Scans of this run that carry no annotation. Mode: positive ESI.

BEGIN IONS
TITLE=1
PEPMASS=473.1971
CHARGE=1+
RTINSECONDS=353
154.9413 11
172.9524 38
181.9720 5
184.0735 22
190.9635 8
210.9679 19
228.9780 28
319.1946 41
337.2054 32
399.1627 6
410.7962 5
441.9879 5
455.1877 30
473.1979 100
END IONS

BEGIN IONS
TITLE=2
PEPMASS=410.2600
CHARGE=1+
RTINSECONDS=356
96.0181 7
100.1121 22
113.0209 2
142.1222 3
169.0465 9
177.1272 6
269.1363 5
293.1720 6
295.1526 3
309.1662 7
321.1671 100
322.1701 36
335.1847 2
351.2527 6
391.2392 7
410.2547 48
END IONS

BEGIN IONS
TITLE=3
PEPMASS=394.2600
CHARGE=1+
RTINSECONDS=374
155.0101 3
311.1913 1
394.2646 100
END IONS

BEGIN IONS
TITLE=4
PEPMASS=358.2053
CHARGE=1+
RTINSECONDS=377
56.9652 4
317.1783 38
335.1891 100
336.1931 9
353.1998 19
358.2072 5
END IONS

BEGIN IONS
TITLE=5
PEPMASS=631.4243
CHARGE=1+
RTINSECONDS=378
67.0547 2
81.0700 6
93.0699 2
95.0858 5
317.1780 36
318.1828 2
335.1891 100
336.1908 11
353.2004 27
358.2041 2
END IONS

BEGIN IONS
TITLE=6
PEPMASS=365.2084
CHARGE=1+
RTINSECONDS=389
54.9785 6
57.0341 7
69.0702 8
81.0698 16
91.9298 10
95.0854 12
119.0854 9
138.0554 14
151.1123 8
156.1566 7
277.1408 13
348.1371 7
365.2122 100
END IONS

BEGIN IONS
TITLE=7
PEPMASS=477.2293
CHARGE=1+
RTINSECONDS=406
154.9414 31
160.1910 4
172.9525 100
190.9629 32
210.9680 41
214.9614 3
228.9781 50
246.9880 5
341.2360 5
444.6783 5
459.2245 5
461.4082 5
477.2292 98
END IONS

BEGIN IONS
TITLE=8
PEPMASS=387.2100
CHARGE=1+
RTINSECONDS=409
53.0155 3
65.0636 3
99.0357 4
149.0123 4
218.1443 4
267.1635 15
285.1736 100
303.1839 87
341.2002 18
347.2200 47
387.2074 5
END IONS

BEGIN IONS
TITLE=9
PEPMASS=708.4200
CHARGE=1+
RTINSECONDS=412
70.0653 2
86.0964 4
104.1071 11
144.9214 2
184.0740 4
285.2422 4
330.1285 2
331.1352 4
332.1428 9
333.1509 100
334.1551 14
335.2585 3
379.2325 2
462.0500 3
END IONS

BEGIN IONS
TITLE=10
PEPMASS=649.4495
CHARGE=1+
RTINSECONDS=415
86.0964 2
121.9468 2
184.0734 17
496.4888 2
649.4498 100
END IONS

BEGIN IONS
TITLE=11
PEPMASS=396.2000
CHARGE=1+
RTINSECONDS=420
105.0697 11
145.0162 23
161.0293 41
170.0429 10
173.0109 12
174.9899 11
177.0045 11
185.0465 10
187.0238 11
189.0063 51
191.0015 19
199.0259 17
201.0420 39
217.0372 15
229.0737 22
238.0840 11
335.1657 11
337.1793 29
355.1924 22
373.1877 100
379.3148 12
END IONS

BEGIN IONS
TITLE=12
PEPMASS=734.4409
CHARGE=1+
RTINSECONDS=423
60.0685 2
70.0653 4
72.0810 3
84.0807 3
86.0966 7
90.0433 2
104.1069 3
184.0736 4
308.1422 11
311.1891 26
311.2578 4
312.1918 4
332.1414 3
333.1512 100
334.1545 12
335.2589 4
457.0143 3
592.2352 3
END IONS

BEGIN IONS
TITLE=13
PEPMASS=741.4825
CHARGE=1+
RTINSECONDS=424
293.1783 21
311.1889 100
312.1920 8
329.2002 13
334.2043 5
367.2157 31
413.2206 18
END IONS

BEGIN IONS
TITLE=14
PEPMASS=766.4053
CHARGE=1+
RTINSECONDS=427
62.9822 5
70.0655 3
86.0965 3
88.9974 19
91.9271 3
100.9692 3
120.0811 3
136.0741 3
159.0926 3
258.2935 3
299.1956 100
300.1997 4
317.1758 4
345.3894 3
402.1431 27
420.1533 5
471.3988 3
766.4077 28
END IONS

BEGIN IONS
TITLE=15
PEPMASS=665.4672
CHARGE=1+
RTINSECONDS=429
79.9818 2
86.0965 4
128.0396 2
169.1810 2
184.0734 19
213.0798 13
231.0909 9
239.9420 3
316.2274 2
319.1932 3
337.1652 3
337.2043 71
338.2099 4
355.2160 100
356.2195 10
373.0738 2
373.2260 11
375.1976 3
378.2320 3
417.0175 3
651.5574 3
665.4683 10
END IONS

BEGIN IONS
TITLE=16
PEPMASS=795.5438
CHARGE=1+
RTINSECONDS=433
60.9012 6
72.0811 10
73.0941 5
73.9203 5
86.0965 16
159.0926 7
184.0731 8
795.5453 100
END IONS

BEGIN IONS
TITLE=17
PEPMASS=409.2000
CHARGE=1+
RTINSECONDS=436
237.0574 3
243.0681 2
255.0669 4
283.1152 3
331.1353 8
333.1509 22
334.1555 3
335.1668 100
336.1700 11
351.1620 4
353.1780 3
376.1936 3
409.2042 4
END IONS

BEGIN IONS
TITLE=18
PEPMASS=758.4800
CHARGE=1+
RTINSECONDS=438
204.0089 3
216.0089 2
252.0804 3
263.0743 2
328.1468 2
330.1641 17
331.1724 100
332.1741 13
344.1442 5
348.1765 2
374.1914 6
404.2018 29
405.2064 5
END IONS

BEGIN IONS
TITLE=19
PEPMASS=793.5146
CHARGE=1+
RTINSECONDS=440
319.1943 88
320.1981 7
337.1652 4
337.2049 100
338.2094 9
360.2213 6
393.2315 45
394.2357 4
439.2369 7
END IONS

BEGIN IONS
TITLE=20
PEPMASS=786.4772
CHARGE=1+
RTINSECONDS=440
55.9350 2
70.0654 4
81.0702 4
84.0446 3
84.0809 2
86.0967 3
95.0863 4
184.0733 3
265.0539 2
287.7585 3
319.1939 15
320.1981 9
333.1492 3
334.1597 8
335.1665 45
336.1711 3
337.2060 20
337.2746 3
338.2089 3
358.1612 10
359.1670 100
360.1696 11
393.2325 9
END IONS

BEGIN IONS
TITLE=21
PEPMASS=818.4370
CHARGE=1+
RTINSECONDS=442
62.9821 17
88.9974 18
162.9074 3
165.9308 4
323.1959 5
325.2115 100
326.2140 7
428.1601 12
452.1584 3
818.4376 7
END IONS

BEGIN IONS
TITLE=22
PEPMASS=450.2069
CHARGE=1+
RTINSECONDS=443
55.0547 5
77.0900 5
155.0104 12
183.0413 7
241.0839 7
279.1673 6
331.1724 100
360.3259 9
END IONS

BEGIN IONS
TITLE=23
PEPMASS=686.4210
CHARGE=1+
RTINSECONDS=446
91.9304 2
184.0730 8
267.0676 3
332.1493 8
333.1501 11
334.1588 28
335.1666 100
336.1703 10
378.1867 2
END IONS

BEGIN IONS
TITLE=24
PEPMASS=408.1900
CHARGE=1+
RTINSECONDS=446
55.9348 2
81.0700 3
90.9477 3
95.0854 2
113.0000 5
169.0262 15
173.0108 3
189.0059 3
237.0571 2
243.0683 2
255.0682 3
283.1147 2
303.1462 4
321.1568 3
331.1335 5
333.1492 15
334.1621 14
335.1668 100
336.1703 5
351.1626 2
353.1778 3
376.1944 3
END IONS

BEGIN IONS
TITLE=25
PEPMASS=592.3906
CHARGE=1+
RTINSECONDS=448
55.9349 79
71.9296 38
72.9374 56
73.9453 25
90.9478 81
107.9507 20
108.9583 27
113.9762 35
115.9554 8
123.9456 11
125.9612 18
127.9916 10
128.9633 22
129.9711 40
131.9869 67
132.9580 7
133.9661 21
142.0076 24
144.9582 8
146.9737 20
147.9818 29
151.9765 49
155.9864 19
160.0184 9
160.9538 7
185.9976 29
187.9768 9
188.0120 16
201.9926 20
202.0298 11
216.0084 8
282.1278 100
301.1465 32
314.1177 25
319.1573 27
383.1868 9
END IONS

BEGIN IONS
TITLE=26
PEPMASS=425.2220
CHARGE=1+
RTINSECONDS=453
55.9349 100
71.9296 29
72.9374 74
73.9453 32
90.9477 82
105.9348 10
107.9504 21
108.9583 28
113.9762 44
123.9450 11
125.9611 23
128.9634 40
129.9712 51
131.9872 40
133.9661 32
143.9869 21
144.9580 23
146.9741 28
147.9819 22
151.9767 100
155.9870 20
170.0023 18
173.9975 28
183.9823 19
185.9977 24
188.0131 19
200.0131 24
212.0486 19
226.0640 16
240.0817 19
242.0599 20
308.1412 44
309.1504 18
310.1589 54
329.1773 81
347.1896 37
END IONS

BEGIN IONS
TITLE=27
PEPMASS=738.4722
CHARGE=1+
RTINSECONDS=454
57.0704 2
81.0700 3
95.0858 2
184.0737 3
237.0567 3
238.0637 2
256.0766 2
313.2736 12
333.1508 8
334.1585 32
335.1667 100
336.1696 12
337.2729 8
353.1789 2
378.1864 3
END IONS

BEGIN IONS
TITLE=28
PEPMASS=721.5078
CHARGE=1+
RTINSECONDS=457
86.0966 14
90.0978 3
110.8600 4
184.0733 90
209.2246 4
299.2785 4
313.0869 4
368.1206 4
584.4102 4
721.5075 100
END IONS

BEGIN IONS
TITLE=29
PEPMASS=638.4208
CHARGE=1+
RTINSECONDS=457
52.0173 5
55.9349 11
59.0018 6
65.0777 5
72.9376 9
90.9479 11
120.8635 6
129.9716 8
131.9857 7
151.9765 13
162.9711 6
238.0650 11
256.0753 8
270.0915 8
306.1270 13
307.1352 29
308.1427 85
309.1501 100
310.1555 13
327.1615 82
349.1745 9
385.1516 12
END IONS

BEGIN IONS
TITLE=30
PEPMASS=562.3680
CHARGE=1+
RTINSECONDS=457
55.9349 35
71.9295 14
72.9373 25
90.9478 31
107.9503 7
108.9583 9
113.9763 12
128.9633 10
129.9717 14
131.9866 14
133.9659 10
147.9818 10
151.9768 25
155.9870 9
165.9714 13
170.0025 9
183.9823 12
201.9925 7
228.0455 7
237.0565 11
238.0647 27
242.0604 8
251.0734 29
252.0805 26
255.0682 19
256.0751 37
265.0874 9
269.0836 30
270.0556 10
270.0910 21
283.1001 8
306.1268 37
308.1430 100
309.1461 11
326.1519 12
340.1346 8
END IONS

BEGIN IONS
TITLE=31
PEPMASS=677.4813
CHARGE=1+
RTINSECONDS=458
154.8362 2
184.0734 13
196.1870 2
207.9838 2
217.9956 2
224.9800 2
229.1984 2
364.9157 2
677.4821 100
END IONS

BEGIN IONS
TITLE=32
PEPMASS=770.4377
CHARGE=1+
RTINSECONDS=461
62.9822 7
88.9975 32
91.9286 2
184.0739 2
301.2110 100
302.2165 8
319.1953 2
337.2034 4
339.2216 2
402.1437 3
404.1607 37
405.1655 3
422.1721 16
448.1887 2
596.8812 2
697.4050 2
770.4403 31
END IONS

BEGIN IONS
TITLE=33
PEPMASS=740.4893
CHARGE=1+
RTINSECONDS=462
55.9348 5
57.0704 5
62.0795 5
70.0654 4
71.0857 6
151.9761 7
152.1235 5
155.9866 5
183.9814 6
238.0638 5
256.0744 7
313.2724 35
334.1581 10
335.1653 9
336.1745 100
337.1809 60
338.1899 5
339.2910 38
354.1844 8
355.1934 69
402.2144 5
410.2114 19
539.0913 5
END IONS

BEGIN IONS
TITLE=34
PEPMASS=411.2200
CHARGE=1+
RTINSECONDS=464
55.9349 4
69.0700 2
72.9374 6
81.0698 2
90.9478 8
108.9582 3
112.9997 2
129.9711 3
146.9740 10
151.9773 4
164.9842 3
165.0362 3
179.0518 3
237.0577 5
238.0646 4
243.0675 3
251.0729 4
252.0804 3
255.0674 6
256.0756 4
257.0821 6
269.0841 4
270.0903 3
331.1339 3
333.1510 15
334.1557 4
335.1668 57
336.1731 15
337.1823 94
338.1856 9
353.1774 8
354.1921 3
355.1934 100
356.1971 10
378.2094 10
411.2187 9
END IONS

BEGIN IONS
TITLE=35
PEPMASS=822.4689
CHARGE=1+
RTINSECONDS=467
62.9822 4
88.9975 43
91.9275 3
98.0671 2
173.7986 2
184.0733 24
307.8201 3
325.2125 4
326.2140 3
327.2270 100
328.2313 14
413.1768 2
430.1764 16
441.4482 3
448.1878 3
822.4619 11
END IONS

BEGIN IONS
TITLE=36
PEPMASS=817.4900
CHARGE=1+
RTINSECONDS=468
82.8999 2
86.0969 3
91.9296 5
95.0855 3
184.0737 12
231.8254 2
339.2903 12
377.2636 3
379.2822 100
380.2857 11
389.1760 11
438.2562 3
741.1674 3
746.9058 3
760.9207 3
774.6791 3
797.6691 3
END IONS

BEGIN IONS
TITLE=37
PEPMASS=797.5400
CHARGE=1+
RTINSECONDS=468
88.9976 4
184.0735 9
301.2117 3
321.2097 42
321.2441 3
322.2131 3
327.2258 4
339.2210 100
340.2247 11
357.2312 4
362.2382 4
395.2472 38
430.1788 3
441.2529 13
END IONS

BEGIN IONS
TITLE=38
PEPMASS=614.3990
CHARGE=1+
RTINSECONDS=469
55.9348 11
72.9373 4
89.0597 9
90.9478 3
91.9295 2
129.9711 2
131.9862 3
133.0856 3
133.9659 2
151.9769 11
155.9859 2
157.9669 2
165.9713 7
179.9875 2
183.9816 4
229.0691 2
237.0572 2
238.0641 3
242.0596 2
250.0663 2
255.0669 8
256.0756 3
263.0725 2
269.0837 2
275.0724 18
277.0879 12
278.0966 15
291.1068 4
295.0996 10
303.1059 3
316.1520 2
332.1417 14
334.1590 100
335.1643 15
375.1848 3
408.2526 2
END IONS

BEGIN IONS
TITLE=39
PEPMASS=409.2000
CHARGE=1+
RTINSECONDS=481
81.0705 2
83.0859 3
90.9477 2
95.0849 2
97.1013 6
112.9999 19
169.0259 23
331.1366 6
333.1513 23
334.1589 8
335.1669 100
336.1699 18
351.1610 3
409.2038 2
END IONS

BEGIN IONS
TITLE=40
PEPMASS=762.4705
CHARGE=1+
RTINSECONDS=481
124.0840 8
133.0959 6
162.0898 6
334.1600 39
335.1670 100
336.1728 10
337.2740 11
459.9627 7
547.7083 8
END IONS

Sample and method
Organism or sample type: Mus musculus
Mass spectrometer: Q Exactive
Preparation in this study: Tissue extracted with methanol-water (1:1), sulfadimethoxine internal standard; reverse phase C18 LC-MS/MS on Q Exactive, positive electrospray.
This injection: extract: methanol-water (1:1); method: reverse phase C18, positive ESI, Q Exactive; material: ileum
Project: ABX 3D Mouse Plates 1-16
Tags: 3DMouse
